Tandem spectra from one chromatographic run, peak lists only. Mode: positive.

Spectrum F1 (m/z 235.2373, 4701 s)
107.0928; 3.4
118.0578; 100.0
122.9920; 4.4
151.0446; 3.3
161.1445; 6.9
175.1267; 9.7
193.0474; 12.3
217.1273; 30.0
218.2252; 2.3
219.0266; 2.5

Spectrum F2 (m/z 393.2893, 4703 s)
113.1246; 11.1
114.1331; 17.0
149.0096; 25.2
150.0592; 17.1
151.0025; 12.3
167.1913; 7.2
168.0256; 6.7
179.0151; 11.0
239.1687; 8.6
279.2557; 7.7
280.1892; 25.2
281.2562; 21.8
322.3876; 6.4
333.1564; 31.6
335.2970; 45.1
336.1795; 7.9
375.3905; 100.0
384.6652; 11.7

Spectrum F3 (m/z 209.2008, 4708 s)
99.9856; 6.8
112.9585; 3.5
121.0364; 4.4
132.9874; 3.5
135.0689; 6.3
137.0798; 10.7
149.0806; 29.1
150.1204; 10.9
153.0588; 5.3
163.0741; 2.6
165.1831; 4.0
166.1122; 2.1
167.0385; 10.1
181.1646; 7.1
182.2003; 3.1
191.0834; 100.0

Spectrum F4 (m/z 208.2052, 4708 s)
166.0867; 1.0
190.1223; 0.7
190.1592; 0.6
208.2059; 100.0

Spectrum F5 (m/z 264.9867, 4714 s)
181.0233; 3.5
207.0027; 9.6
221.9925; 11.4
222.9765; 100.0
223.9779; 68.7
224.9787; 30.4
247.9710; 2.6
264.9863; 70.6

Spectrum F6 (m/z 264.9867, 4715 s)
132.0997; 24.6
133.1314; 40.8
134.1284; 11.9
135.0777; 8.8
149.1662; 7.6
163.1814; 6.7
165.1497; 5.2
169.1435; 6.8
177.1250; 15.4
179.1724; 5.7
180.9969; 11.6
205.0621; 17.4
206.1043; 4.6
207.1269; 10.2
209.2212; 8.3
223.0953; 7.2
246.2671; 7.1
247.1989; 100.0

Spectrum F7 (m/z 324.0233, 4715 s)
179.0264; 2.3
222.9765; 19.6
264.0030; 42.7
264.9868; 100.0

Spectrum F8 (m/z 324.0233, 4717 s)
139.8779; 5.0
179.0399; 21.0
179.9979; 9.1
195.0242; 5.7
226.1356; 11.0
229.8713; 9.0
263.9845; 65.1
265.0482; 50.5
266.1314; 21.9
273.2375; 5.0
278.1714; 6.3
281.2353; 7.5
282.0611; 13.5
288.1678; 13.2
289.2373; 9.6
305.2853; 28.5
306.3036; 100.0
307.2248; 11.9

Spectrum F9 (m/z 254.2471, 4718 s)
86.1024; 21.3
108.9722; 5.8
137.1006; 6.0
142.0946; 8.0
173.1033; 13.3
183.9805; 11.9
191.1678; 6.1
194.2268; 39.7
195.1309; 26.5
196.0869; 21.8
208.0591; 17.5
210.1668; 9.1
212.1134; 48.6
218.2008; 30.7
219.1566; 12.2
221.1842; 7.1
236.2230; 100.0
237.2062; 44.2

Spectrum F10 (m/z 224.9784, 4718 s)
105.0334; 0.6
108.9036; 1.0
138.0002; 8.2
138.9842; 1.0
151.1224; 0.6
156.0106; 1.2
162.0003; 3.0
164.9223; 2.1
166.9571; 10.4
166.9789; 1.0
179.0267; 5.8
180.0113; 0.8
183.1125; 1.8
196.9657; 2.2
197.0375; 0.8
207.1499; 0.6
207.9753; 1.0
224.9786; 100.0

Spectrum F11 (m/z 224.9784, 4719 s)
111.1485; 7.6
123.0118; 5.9
124.0946; 4.0
139.1480; 9.8
151.0709; 10.7
155.0842; 4.6
161.8389; 4.8
164.9339; 4.2
165.8227; 11.6
175.1442; 4.5
178.9834; 100.0
182.1081; 7.8
183.1297; 9.5
184.0055; 27.2
189.1848; 7.8
197.0662; 3.9
207.0930; 94.9
208.0374; 8.8

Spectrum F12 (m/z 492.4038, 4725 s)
279.2905; 8.6
320.3515; 14.1
404.0345; 31.4
405.2515; 12.5
407.3683; 11.8
408.2964; 8.6
413.4850; 9.8
432.3702; 29.8
433.1371; 17.1
434.2970; 27.6
447.4858; 37.5
448.5404; 14.4
450.4008; 11.2
456.6594; 14.7
457.4839; 13.2
474.4505; 100.0
475.4558; 63.9
483.8129; 33.0

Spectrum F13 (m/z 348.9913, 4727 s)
95.0853; 60.1
112.0756; 100.0
118.9043; 39.5
138.0001; 63.4
156.0386; 38.6
161.9995; 44.4
171.0552; 39.1
197.0399; 40.8
218.0115; 50.0
231.1985; 42.2
232.0247; 59.6
249.8140; 39.0
251.9280; 36.5
303.2829; 34.9
336.2031; 39.0

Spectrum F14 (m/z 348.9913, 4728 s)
57.0595; 10.1
108.0484; 12.2
138.9253; 10.2
167.2037; 11.3
187.0214; 13.2
195.2428; 43.1
209.1936; 11.3
211.1804; 10.4
235.2220; 26.4
265.1346; 11.8
273.1191; 16.7
279.2501; 10.8
287.1736; 12.0
289.2359; 35.4
307.3106; 29.4
313.3437; 39.0
330.3584; 23.1
331.2630; 100.0

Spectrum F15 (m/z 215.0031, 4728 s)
103.0739; 4.3
155.1187; 9.3
156.9503; 100.0
158.0930; 3.2
215.0038; 11.3

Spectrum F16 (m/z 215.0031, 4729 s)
59.0667; 43.1
59.9121; 18.3
69.0336; 7.2
95.0264; 7.0
97.0899; 31.2
114.0021; 22.5
115.0063; 20.2
126.1246; 16.1
127.1433; 18.4
141.0975; 6.7
147.0517; 34.1
155.0151; 100.0
158.0604; 8.9
177.2008; 10.2
179.0245; 12.6
187.1154; 9.8
197.0673; 80.1

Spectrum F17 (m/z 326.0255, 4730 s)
222.9933; 3.2
223.9779; 5.7
224.9786; 33.4
266.0053; 42.5
266.9891; 100.0

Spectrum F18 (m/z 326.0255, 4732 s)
154.1149; 9.0
169.0288; 4.1
224.2856; 4.2
240.0838; 5.3
254.2281; 9.4
263.1208; 11.0
266.0007; 100.0
267.1483; 33.6
268.2895; 14.4
269.1858; 5.3
280.2786; 8.9
283.7040; 14.6
284.3153; 16.5
291.2354; 14.3
292.2977; 4.3
307.3566; 32.8
308.2783; 87.2
309.2370; 19.3

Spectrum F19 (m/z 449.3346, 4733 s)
86.0936; 6.8
141.0607; 54.1
142.1639; 31.2
143.1675; 9.5
151.0236; 7.0
179.0315; 9.0
289.1374; 10.9
290.2017; 72.1
291.2063; 35.1
308.3046; 7.6
309.3709; 10.5
389.3951; 23.4
391.1157; 32.8
413.3141; 11.5
421.4767; 8.4
431.4489; 100.0
433.3695; 8.7
440.7292; 6.9

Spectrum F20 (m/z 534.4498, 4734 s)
335.2888; 16.3
367.2429; 6.8
401.2064; 8.9
404.2695; 13.9
447.3191; 7.5
450.2160; 7.1
452.5228; 14.4
460.3441; 8.8
474.4403; 33.8
475.4715; 19.2
476.3779; 44.7
477.3648; 11.1
491.3943; 11.2
493.3588; 8.7
498.2407; 6.8
499.2652; 31.7
516.4647; 100.0
517.4554; 52.1

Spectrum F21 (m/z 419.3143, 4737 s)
71.0730; 10.6
85.0772; 21.6
107.0375; 8.9
127.1183; 78.8
148.9599; 20.9
166.9630; 12.8
261.0374; 14.1
265.1369; 9.0
275.0906; 79.9
293.1567; 41.2
307.1373; 8.4
359.2871; 17.7
361.2831; 20.7
363.3012; 9.7
375.3014; 11.4
383.3149; 23.9
401.3126; 100.0
402.2363; 13.2

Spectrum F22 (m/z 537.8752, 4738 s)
253.1804; 9.3
281.3232; 72.2
282.2713; 35.0
299.3219; 20.0
419.9869; 10.0
450.4619; 9.5
463.0569; 10.4
477.4163; 24.7
478.4050; 27.2
479.2139; 32.4
480.3683; 28.9
501.5091; 9.2
502.5873; 11.0
504.2072; 12.7
505.2230; 32.9
519.5204; 64.6
520.4867; 100.0
521.3472; 61.6

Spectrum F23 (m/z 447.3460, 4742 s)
83.0175; 2.2
85.0029; 23.4
99.0564; 19.1
141.0027; 82.7
148.9232; 7.3
289.0863; 100.0
307.1707; 34.1
429.3215; 3.8

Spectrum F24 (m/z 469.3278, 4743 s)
171.0756; 6.3
251.0453; 5.4
283.2448; 9.7
318.1999; 7.2
329.2283; 100.0
330.2125; 8.9
337.2826; 7.5
384.1437; 10.5
409.3109; 67.9
410.2879; 11.6
411.3387; 15.8
425.3981; 5.0
427.4944; 12.3
450.5495; 8.0
451.4539; 83.2
452.5092; 92.3
460.1489; 5.4
461.0817; 6.0

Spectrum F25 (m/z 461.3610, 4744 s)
83.0279; 6.8
85.0794; 30.4
99.0794; 26.7
140.9775; 61.0
149.0766; 8.1
155.0833; 59.6
289.1752; 100.0
303.1002; 57.9
307.1439; 52.7
321.2254; 35.1
387.4497; 4.6
401.2021; 23.2
403.2665; 34.0
405.2215; 10.3
425.3743; 4.5
443.3709; 55.0
444.4066; 10.4
452.9630; 8.3

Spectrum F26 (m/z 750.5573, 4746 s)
269.1772; 19.6
282.2809; 22.1
359.3506; 19.8
361.3621; 20.3
390.4471; 69.9
444.4110; 19.5
491.7382; 21.4
519.6550; 17.2
543.9409; 15.0
609.6330; 24.9
611.7681; 21.4
652.6894; 20.0
690.6222; 20.4
692.6768; 31.5
693.2927; 18.6
714.6591; 26.7
732.7881; 100.0
733.7478; 68.0

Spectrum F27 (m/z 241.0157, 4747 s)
86.1157; 4.0
139.0211; 7.8
142.1481; 3.5
153.0914; 8.2
163.1035; 2.7
168.9238; 4.8
180.2197; 7.6
181.0430; 72.0
181.9879; 100.0
183.0252; 13.4
194.2152; 2.7
195.1559; 15.8
196.0874; 2.9
199.1258; 12.2
200.0711; 3.7
205.1703; 16.1
207.1609; 4.6
223.1981; 58.7

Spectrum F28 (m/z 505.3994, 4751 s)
179.0959; 8.9
305.2074; 4.4
333.3391; 6.1
377.3721; 4.8
392.4155; 5.0
403.2552; 5.2
420.2798; 6.0
428.4420; 5.3
429.4384; 5.4
445.2763; 31.0
447.2583; 30.3
459.3469; 6.0
463.1881; 8.6
469.5398; 11.5
487.5292; 100.0
488.5223; 30.0
496.4032; 8.8
497.1386; 21.2

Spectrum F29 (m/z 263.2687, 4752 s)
132.1382; 100.0
138.0004; 6.5
162.0003; 2.7
162.9958; 4.2
179.0267; 7.2
205.0060; 18.5
220.9749; 8.9
222.9766; 27.5

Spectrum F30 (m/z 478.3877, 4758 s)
278.3392; 11.7
289.7009; 11.2
354.7982; 7.7
393.3603; 9.6
410.1147; 7.2
415.1934; 8.5
418.3178; 22.4
419.3852; 23.3
420.2877; 31.9
421.3404; 22.5
422.3847; 10.1
434.3604; 8.5
437.1607; 8.1
443.4303; 12.8
450.3473; 11.7
459.6967; 14.0
460.4332; 100.0
461.3437; 55.5

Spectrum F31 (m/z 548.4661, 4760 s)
305.2204; 18.5
306.1896; 14.6
361.3106; 8.3
415.2843; 8.8
436.3748; 9.1
463.1022; 14.4
464.3147; 8.8
475.4438; 100.0
488.3635; 29.5
489.4403; 25.5
490.2779; 32.2
491.3156; 9.2
505.7448; 11.1
512.4980; 10.3
513.4225; 10.0
530.5357; 79.3
531.5215; 93.5
540.0027; 59.5

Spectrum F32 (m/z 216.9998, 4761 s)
114.0210; 14.3
115.1185; 7.0
135.0688; 3.2
155.0551; 12.2
157.1231; 100.0
158.0366; 30.2
173.0616; 42.7
173.9918; 6.5
189.0829; 3.9
199.1237; 40.0

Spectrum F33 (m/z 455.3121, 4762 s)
213.1904; 23.7
267.2205; 9.7
329.3561; 14.0
341.3965; 14.0
367.2891; 21.7
371.2238; 11.4
381.3497; 16.6
395.3671; 73.5
396.3407; 33.9
397.2652; 56.8
409.9208; 12.7
411.4479; 11.6
412.8751; 13.9
413.9118; 11.1
420.4198; 16.3
437.3665; 79.6
438.4217; 100.0
446.9638; 11.0

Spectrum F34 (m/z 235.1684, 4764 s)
121.0702; 8.7
126.9219; 5.3
132.1225; 10.6
133.1317; 4.5
138.0050; 2.2
145.1281; 2.8
147.0095; 4.4
151.1904; 4.9
163.0916; 3.5
165.0878; 3.1
177.1261; 2.7
189.2309; 6.7
190.0281; 6.9
193.1122; 27.9
198.0242; 11.1
199.1817; 6.5
207.1839; 2.9
217.2191; 100.0

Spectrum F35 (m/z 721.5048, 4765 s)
184.0785; 12.9
449.4745; 17.1
580.6618; 12.9
583.3667; 12.6
595.4570; 13.1
623.5714; 16.1
636.7253; 16.7
637.5828; 22.9
638.8287; 13.3
661.7101; 44.2
663.4061; 32.9
664.8681; 12.9
675.7953; 18.6
685.5636; 17.1
686.8156; 17.6
702.8953; 24.1
703.6851; 100.0
704.7543; 34.3

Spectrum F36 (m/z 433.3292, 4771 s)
99.0606; 15.5
127.0069; 64.5
141.0418; 64.9
148.9826; 20.3
275.0475; 99.6
289.0854; 100.0
293.1819; 39.7
307.2471; 20.2
318.9425; 10.8
320.9561; 29.2
322.9014; 32.0
373.2189; 31.1
374.1191; 13.5
375.2159; 19.1
387.3285; 8.7
415.3717; 86.4
416.3706; 43.7
424.8153; 8.6

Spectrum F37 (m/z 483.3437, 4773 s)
227.1713; 9.6
267.2347; 8.0
325.2154; 7.3
329.2624; 8.8
343.2236; 12.5
395.3899; 10.1
399.2418; 8.2
422.0174; 8.1
423.2839; 38.9
424.3636; 20.9
425.3687; 22.1
426.1152; 10.5
440.2936; 8.8
441.4084; 12.7
444.5158; 6.8
464.4579; 11.2
465.4985; 100.0
466.5143; 62.9

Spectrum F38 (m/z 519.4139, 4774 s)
265.2357; 5.5
295.2900; 5.8
298.7700; 6.4
311.1030; 5.4
341.1276; 5.8
371.3202; 6.3
407.4593; 5.7
444.2879; 5.3
445.3696; 9.3
459.4174; 19.5
461.3286; 34.6
473.4156; 6.8
477.3974; 5.4
483.7548; 6.8
501.5084; 100.0
502.4659; 19.1
503.4002; 10.6
511.0811; 26.8

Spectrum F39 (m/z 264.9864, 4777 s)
139.9975; 2.4
181.0243; 3.2
207.0030; 8.0
221.9921; 8.6
222.9766; 100.0
223.9779; 72.2
224.9787; 28.1
247.9723; 3.6
264.9864; 68.3

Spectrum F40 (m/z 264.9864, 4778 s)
95.1165; 6.0
97.1354; 3.6
135.0916; 4.2
149.0671; 9.7
151.1755; 16.8
153.0754; 5.4
169.1477; 7.2
177.1888; 13.5
181.0273; 9.2
191.9156; 4.8
205.1649; 9.3
207.1865; 10.6
209.2531; 3.4
223.2084; 10.4
229.2658; 9.0
246.2758; 5.2
247.2695; 100.0
248.0877; 4.0

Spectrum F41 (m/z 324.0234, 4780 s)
109.0131; 14.6
141.1191; 49.8
179.1327; 28.1
180.1378; 36.2
208.1701; 12.0
210.1402; 23.5
225.0306; 12.3
247.2398; 14.4
251.2243; 12.3
257.0853; 13.3
264.1815; 100.0
265.0994; 86.4
266.1477; 68.8
278.3445; 43.0
279.2823; 14.4
281.2414; 19.0
282.2874; 17.6
307.3461; 40.7

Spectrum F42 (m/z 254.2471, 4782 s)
109.9293; 5.8
123.0922; 5.1
151.0083; 7.2
165.9953; 8.4
177.1102; 4.8
181.0105; 10.6
181.9918; 11.2
190.1327; 6.1
193.0118; 4.6
194.1247; 17.2
195.1942; 6.0
196.1880; 6.4
197.2515; 12.0
212.1534; 25.2
213.0645; 8.1
226.1916; 15.9
236.2059; 100.0
237.0833; 47.1

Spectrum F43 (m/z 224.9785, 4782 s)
138.0003; 5.4
156.0103; 0.5
162.0002; 2.2
164.9224; 2.8
166.9572; 11.4
166.9792; 1.1
179.0267; 8.9
180.0107; 0.8
182.1529; 0.6
183.1129; 1.9
184.9675; 0.7
196.9660; 1.4
197.0371; 1.1
207.1467; 0.7
207.9763; 0.6
224.9787; 100.0

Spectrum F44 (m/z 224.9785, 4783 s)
123.0736; 4.2
125.9967; 2.4
140.0991; 4.4
141.0997; 3.7
149.1087; 3.4
151.1412; 4.2
161.0800; 2.4
165.0706; 11.5
169.0987; 4.4
179.0343; 100.0
182.0819; 7.0
183.0756; 9.4
183.9977; 25.4
189.1028; 6.3
193.0274; 2.9
197.0719; 5.0
207.1135; 60.1
209.0485; 2.4

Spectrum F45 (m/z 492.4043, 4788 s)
352.2458; 11.0
392.7820; 9.0
399.9390; 16.2
405.2714; 12.2
407.2272; 10.3
411.3641; 11.3
418.4986; 13.5
432.4311; 25.6
433.4568; 46.1
434.3987; 17.3
435.3720; 9.2
446.6715; 15.6
447.4754; 45.9
450.3773; 13.9
456.5053; 14.3
474.4562; 100.0
475.4525; 69.5
484.4620; 11.1

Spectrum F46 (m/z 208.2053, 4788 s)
166.0862; 1.2
166.9899; 0.5
190.1210; 0.6
190.1583; 0.7
208.2057; 100.0

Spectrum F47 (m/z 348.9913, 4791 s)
94.0911; 52.1
95.0850; 67.8
95.9124; 47.7
109.1013; 58.8
112.0756; 69.6
129.1381; 45.8
132.0267; 43.5
138.0002; 50.0
179.0262; 100.0
191.0607; 35.9
191.0674; 38.4
229.0263; 43.8
241.8646; 43.2
242.8919; 44.0
248.0802; 49.6
314.1286; 46.0

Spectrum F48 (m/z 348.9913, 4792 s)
83.1164; 39.1
207.1352; 43.6
210.2544; 25.1
219.0776; 29.5
233.9930; 35.8
245.2203; 45.7
247.2448; 26.9
261.2912; 33.7
265.1651; 38.7
289.2075; 70.5
291.1031; 86.7
303.3422; 27.1
307.1892; 25.5
313.2125; 100.0
319.0376; 51.2
321.3708; 26.2
330.4041; 59.0
332.4021; 61.4

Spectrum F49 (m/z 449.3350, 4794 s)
85.1123; 17.7
99.0613; 20.2
141.0306; 71.9
142.1143; 46.7
287.1456; 9.7
289.0380; 26.1
290.0785; 33.1
291.2192; 49.9
308.2634; 19.1
309.2036; 23.7
384.0922; 8.6
389.0625; 39.0
390.1600; 13.4
391.2298; 50.5
405.3874; 12.5
421.2770; 10.2
431.5025; 100.0
432.5304; 20.7

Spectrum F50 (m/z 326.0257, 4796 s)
152.0758; 7.1
182.1241; 11.1
195.1794; 8.9
196.2486; 13.2
210.1686; 7.8
237.1645; 13.5
251.2639; 15.0
265.9830; 100.0
267.0671; 46.3
268.0913; 34.6
269.1386; 14.8
283.2197; 8.9
284.2713; 7.9
285.1888; 7.1
290.3193; 18.6
291.2344; 10.2
308.2872; 99.3
309.3201; 40.0

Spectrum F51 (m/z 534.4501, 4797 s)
163.9982; 9.0
266.1860; 9.3
293.2488; 11.2
333.3865; 8.0
352.3687; 9.1
381.2809; 7.1
449.1298; 17.1
463.5120; 12.9
474.4630; 37.1
475.4178; 14.2
476.3935; 29.5
477.4412; 14.4
499.5407; 9.9
506.7103; 11.0
516.4583; 100.0
517.5260; 48.3
518.5044; 12.9
524.9246; 9.1

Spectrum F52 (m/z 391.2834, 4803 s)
113.0509; 25.7
148.9498; 100.0
166.9648; 21.0
261.1369; 9.6
279.1610; 90.3
373.4426; 3.9

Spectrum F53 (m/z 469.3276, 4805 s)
183.0942; 6.2
188.9724; 9.0
191.1891; 6.6
213.1162; 6.5
293.2787; 6.6
313.2152; 5.2
329.2148; 100.0
330.3990; 11.6
338.2529; 5.2
395.4304; 6.8
399.9283; 6.3
409.2952; 77.9
410.2293; 22.6
411.3864; 17.4
425.3144; 5.2
433.4926; 16.0
450.9147; 27.6
461.0192; 7.5

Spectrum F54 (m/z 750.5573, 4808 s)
354.0783; 9.7
361.4382; 9.6
364.3195; 9.2
380.4159; 9.4
387.1876; 14.0
390.2168; 65.1
451.3203; 11.4
453.2353; 13.9
521.4144; 10.2
626.5885; 13.5
653.6350; 8.3
663.8126; 11.4
690.6781; 27.1
693.2496; 10.2
708.4314; 11.8
714.7866; 15.8
732.6932; 100.0
733.5665; 22.1

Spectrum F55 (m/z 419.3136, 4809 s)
127.0400; 54.0
141.1064; 9.1
148.9663; 30.1
166.9061; 11.2
247.1030; 10.9
251.1347; 12.0
261.1663; 24.7
275.0842; 100.0
293.1849; 38.3
359.1412; 22.3
361.1849; 32.6
363.2800; 12.7
373.3085; 12.0
375.3128; 10.7
383.3413; 29.8
401.4019; 91.3
402.3268; 25.6
411.1251; 9.5

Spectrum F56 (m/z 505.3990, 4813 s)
283.0770; 6.4
364.7012; 6.2
379.4519; 6.6
387.4551; 5.7
417.3929; 8.1
421.4763; 5.8
427.3999; 7.4
444.2789; 15.8
445.4278; 29.8
446.6833; 9.5
447.4201; 30.8
459.5562; 10.9
463.4369; 7.2
486.8477; 15.1
487.5454; 100.0
488.5294; 27.6
496.6054; 10.0
497.5794; 12.7

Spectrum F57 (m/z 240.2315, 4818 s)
123.0239; 8.4
138.1800; 9.2
152.1216; 7.5
154.0930; 10.4
154.8455; 17.9
165.0977; 8.5
179.1842; 8.3
180.0911; 27.0
180.9840; 100.0
181.9885; 97.6
194.1576; 11.3
196.2490; 12.4
197.0688; 7.0
199.9292; 9.8
205.1438; 9.0
208.1017; 12.6
222.1530; 47.0
223.1856; 14.1

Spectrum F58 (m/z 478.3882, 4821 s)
212.1400; 5.4
221.2282; 5.8
307.1714; 7.0
341.2924; 6.7
344.3552; 7.0
347.0466; 8.1
360.2687; 6.9
401.4292; 5.3
415.5019; 6.8
418.3557; 15.3
419.4302; 22.4
420.4018; 30.0
421.1747; 13.4
427.4276; 6.0
435.2559; 6.2
443.4247; 11.1
460.4215; 100.0
461.4807; 60.7

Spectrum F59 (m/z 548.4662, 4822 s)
305.2396; 29.2
306.1674; 14.1
418.3776; 14.1
463.3871; 13.0
470.4597; 8.5
471.3549; 12.4
475.5055; 69.7
487.9309; 33.7
488.7887; 10.7
489.4098; 23.5
490.3650; 12.6
491.4551; 9.4
512.7043; 14.3
530.5434; 100.0
531.5245; 90.1
532.6093; 9.6
539.4584; 8.5
540.3307; 35.1

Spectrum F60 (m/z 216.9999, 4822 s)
111.0436; 13.5
114.0909; 7.8
137.0856; 3.7
148.9144; 4.0
155.0700; 57.0
157.0968; 13.8
157.9344; 56.7
158.0124; 6.6
158.9472; 100.0
173.0810; 38.3
177.0078; 8.9
186.8584; 4.6
199.0965; 7.7
203.2267; 4.0
207.9666; 4.0
214.0967; 4.1

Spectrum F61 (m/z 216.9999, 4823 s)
114.0868; 4.6
115.0782; 8.0
121.0630; 3.2
155.0580; 39.6
157.1730; 100.0
158.0211; 6.2
159.1468; 9.5
171.1781; 2.7
173.1840; 41.0
176.0711; 7.6
185.0533; 9.1
199.1762; 10.5
200.1217; 7.9

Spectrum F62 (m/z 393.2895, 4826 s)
94.9595; 4.0
101.9115; 4.8
138.0003; 9.8
149.0233; 14.9
150.0262; 12.3
155.0096; 10.1
157.8215; 4.6
179.0266; 34.4
187.9797; 4.8
197.0386; 5.1
220.1337; 5.5
252.9761; 5.4
263.8997; 4.6
319.2226; 5.8
335.1678; 12.4
375.3278; 5.7
393.2941; 100.0

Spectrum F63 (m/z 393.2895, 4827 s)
113.0540; 18.8
114.0566; 7.1
148.9561; 23.3
149.9753; 24.0
151.0811; 15.3
154.9038; 7.8
178.9077; 11.0
239.2127; 7.2
281.2708; 20.8
291.3322; 7.3
331.3997; 8.3
333.0669; 34.9
334.2803; 9.8
335.0921; 44.3
347.2442; 12.2
357.4222; 14.5
375.3568; 100.0
376.2432; 19.4

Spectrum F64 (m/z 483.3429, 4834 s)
221.2151; 7.4
253.2287; 9.0
329.2494; 21.3
343.2739; 12.6
382.3253; 7.1
399.2331; 7.2
401.3598; 6.9
422.0222; 11.9
423.3910; 39.6
424.4331; 13.4
425.3466; 24.5
439.3358; 8.2
441.3727; 11.7
448.4829; 7.0
464.4926; 7.5
465.4854; 100.0
466.4656; 61.0
474.8209; 12.7

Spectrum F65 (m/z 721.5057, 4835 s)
184.1024; 17.1
450.2617; 14.7
561.2337; 14.1
585.1266; 18.7
595.5017; 19.1
603.5665; 15.5
634.0065; 16.2
635.2462; 15.9
636.4617; 23.3
637.2958; 18.0
661.6504; 100.0
663.7228; 45.0
665.6742; 22.1
685.6326; 55.9
702.9187; 40.3
703.6660; 78.3
704.5305; 50.1
712.0980; 14.5

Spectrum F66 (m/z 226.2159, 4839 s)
94.0537; 4.3
100.0771; 24.7
136.9757; 10.0
140.1357; 6.7
141.8479; 8.2
153.0708; 21.1
156.0987; 21.0
166.0578; 100.0
167.1442; 32.2
179.1049; 7.1
180.0869; 40.0
181.0578; 28.4
182.1266; 5.1
183.1292; 25.4
184.8367; 20.8
193.1942; 6.7
208.1664; 88.5
209.1953; 32.3

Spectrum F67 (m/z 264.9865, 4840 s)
181.0236; 3.2
207.0029; 7.3
221.9924; 10.4
222.9765; 100.0
223.9779; 70.6
224.9787; 28.8
247.9713; 3.8
264.9865; 71.1

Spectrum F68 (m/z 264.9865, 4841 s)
111.0830; 5.7
123.0589; 5.6
132.1337; 41.9
133.0748; 23.3
134.0427; 8.2
135.0757; 5.4
149.0025; 11.9
162.0775; 6.4
173.1852; 6.1
179.0701; 5.0
181.1201; 7.1
206.0695; 10.9
207.1238; 9.8
209.1364; 9.0
221.1507; 5.2
229.1604; 4.8
247.1849; 100.0
248.2209; 7.6

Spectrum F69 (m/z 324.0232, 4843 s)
179.0265; 2.6
222.9762; 41.2
264.0028; 37.2
264.9866; 100.0

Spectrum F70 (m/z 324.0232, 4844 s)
123.1223; 7.3
132.9946; 7.0
153.1580; 7.6
180.1116; 8.8
181.0633; 10.8
212.0878; 7.2
262.3105; 16.9
264.1518; 78.9
265.0915; 55.1
266.2354; 13.9
277.3033; 12.4
278.3155; 6.8
279.2413; 11.2
281.1611; 8.6
282.7477; 24.1
289.3336; 12.2
303.7340; 9.4
306.2517; 100.0

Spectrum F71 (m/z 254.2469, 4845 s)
86.0418; 5.4
100.1247; 14.3
124.1470; 5.7
136.1305; 9.6
139.1470; 12.2
152.1969; 7.0
169.1091; 9.7
184.1846; 8.0
194.2385; 16.5
195.1360; 24.9
196.1259; 13.4
198.1222; 13.6
208.2397; 41.1
212.2104; 9.2
218.2274; 11.1
226.0648; 11.1
236.1439; 100.0
237.2414; 56.5

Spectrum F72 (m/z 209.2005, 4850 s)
95.0767; 3.7
137.0706; 6.3
149.0128; 25.3
151.1698; 6.6
153.1966; 6.0
167.1119; 20.6
168.0946; 12.4
191.2160; 100.0
192.1808; 9.4

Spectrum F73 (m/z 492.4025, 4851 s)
178.1863; 6.3
250.2231; 5.0
270.3011; 27.8
279.1067; 5.9
344.3409; 5.9
346.0981; 8.0
389.3477; 5.6
403.4307; 8.2
406.8677; 9.7
415.4786; 7.0
432.3018; 25.5
434.3989; 32.4
446.0370; 5.3
447.3238; 48.9
456.5590; 7.5
457.4733; 20.5
474.5001; 100.0
475.5400; 72.2

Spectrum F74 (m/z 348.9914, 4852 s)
95.0847; 72.2
109.1013; 99.1
111.1163; 59.7
112.0748; 100.0
138.0009; 80.4
161.0922; 55.3
224.1926; 58.9
288.9841; 93.7
331.2388; 62.8

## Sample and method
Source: Papio anubis
Mass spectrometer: LTQ Orbitrap Velos (Thermo Scientific)
Study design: Study of how moderate maternal nutrient restriction causing intrauterine growth restriction affects fetal baboon cardiac tissue. Lipidomics of fetal heart tissue was done, with fetuses from control-fed or 70% diet-restricted mothers.
Material: fetal cardiac tissue
Dataset: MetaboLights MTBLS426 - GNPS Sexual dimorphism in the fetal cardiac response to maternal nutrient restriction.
